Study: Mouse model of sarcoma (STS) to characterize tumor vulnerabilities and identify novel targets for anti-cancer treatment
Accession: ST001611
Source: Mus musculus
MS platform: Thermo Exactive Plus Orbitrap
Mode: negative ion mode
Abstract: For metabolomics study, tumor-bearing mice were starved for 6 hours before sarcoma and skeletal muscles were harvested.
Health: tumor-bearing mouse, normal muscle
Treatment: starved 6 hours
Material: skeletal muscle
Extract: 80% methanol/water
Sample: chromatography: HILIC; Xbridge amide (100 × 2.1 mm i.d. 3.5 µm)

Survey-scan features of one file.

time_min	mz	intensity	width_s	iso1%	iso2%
3.62	117.019	4.4e7	33	5	1
3.62	175.025	1.4e7	17	7	1
3.62	128.035	3.0e6	9	6	1
3.62	146.046	5.6e5	8	5	5
3.65	89.024	1.7e7	13	-	-
3.65	174.017	1.2e6	20	-	-
3.65	115.004	1.1e6	22	5	5
3.65	105.019	5.7e5	32	4	-
3.67	73.029	4.5e6	8	4	1
3.67	211.001	7.7e5	21	7	-
3.69	888.581	4.4e5	23	51	16
3.73	118.023	1.2e6	6	-	-
3.79	118.023	1.2e6	7	-	-
3.82	73.029	2.8e6	8	-	-
3.82	135.030	1.7e6	15	-	-
3.84	99.009	9.0e5	14	-	-
3.88	89.024	8.4e6	16	-	-
3.88	167.021	4.0e5	17	6	-
3.91	134.047	6.7e5	17	5	-
3.95	135.031	2.6e6	16	4	-
3.95	73.030	1.1e6	7	-	-
3.95	94.981	4.7e5	78	-	-
3.95	761.586	4.3e5	23	45	12
4.00	73.029	1.2e6	32	-	-
4.09	243.062	1.4e6	19	10	1
4.24	112.052	6.9e6	21	-	-
4.24	171.139	5.4e5	43	11	-
4.26	89.024	4.1e6	15	-	-
4.26	134.047	6.6e5	21	-	-
4.31	151.026	1.7e6	20	5	-
4.33	157.037	2.1e6	5	-	-
4.35	865.585	8.6e5	40	-	-
4.51	157.037	4.1e6	14	-	-
4.51	89.024	3.1e6	21	-	-
4.51	114.031	6.1e5	16	4	-
4.51	245.078	4.3e5	21	10	1
4.54	864.582	1.6e6	40	-	-
4.54	73.029	7.1e5	15	-	-
4.54	171.139	5.3e5	17	-	-
4.54	245.043	4.4e5	56	7	2
